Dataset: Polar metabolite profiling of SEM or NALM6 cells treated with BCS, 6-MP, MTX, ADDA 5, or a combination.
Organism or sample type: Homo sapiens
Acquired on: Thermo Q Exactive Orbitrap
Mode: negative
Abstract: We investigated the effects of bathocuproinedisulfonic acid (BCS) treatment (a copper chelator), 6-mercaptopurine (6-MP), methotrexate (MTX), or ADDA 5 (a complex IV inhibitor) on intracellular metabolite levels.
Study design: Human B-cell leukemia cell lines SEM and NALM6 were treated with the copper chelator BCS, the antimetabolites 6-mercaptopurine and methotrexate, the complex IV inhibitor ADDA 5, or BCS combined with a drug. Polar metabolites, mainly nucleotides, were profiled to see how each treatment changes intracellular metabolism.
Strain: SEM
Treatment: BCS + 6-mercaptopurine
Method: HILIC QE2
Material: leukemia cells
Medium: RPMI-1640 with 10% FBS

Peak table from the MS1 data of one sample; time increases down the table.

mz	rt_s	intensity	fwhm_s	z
170.996	441	1.7e5	6	-
221.031	441	1.7e5	6	-
141.068	441	1.6e5	9	-
112.990	442	3.2e5	13	-
231.990	444	6.7e5	9	-
261.981	444	6.5e5	4	-
227.006	444	3.9e5	9	-
278.013	445	2.1e6	4	1
275.997	445	2.1e6	6	1
228.997	445	1.7e6	4	1
242.029	445	1.6e6	4	1
265.057	445	1.6e6	6	1
322.003	445	1.4e6	6	1
245.039	445	1.2e6	4	1
351.012	445	1.1e6	6	1
298.003	445	8.3e5	6	-
243.051	445	7.9e5	5	-
152.037	445	6.5e5	12	-
283.264	445	6.2e5	14	1
303.036	445	5.9e5	5	-
113.026	445	5.7e5	10	-
432.098	445	4.1e5	12	-
273.062	445	3.3e5	12	-
367.006	445	3.2e5	7	-
143.109	445	2.8e5	28	-
305.052	445	2.7e5	3	-
244.047	445	2.6e5	6	-
465.070	445	2.5e5	6	-
181.063	445	2.5e5	15	-
337.013	445	2.3e5	6	-
166.056	445	2.3e5	10	-
514.030	445	2.2e5	7	-
287.058	445	1.9e5	5	-
256.237	445	1.8e5	3	-
315.017	445	1.8e5	7	-
134.037	445	1.8e5	13	-
366.971	445	1.7e5	5	-
381.041	445	1.7e5	4	-
461.075	446	1.5e6	6	-
397.041	446	1.1e6	6	-
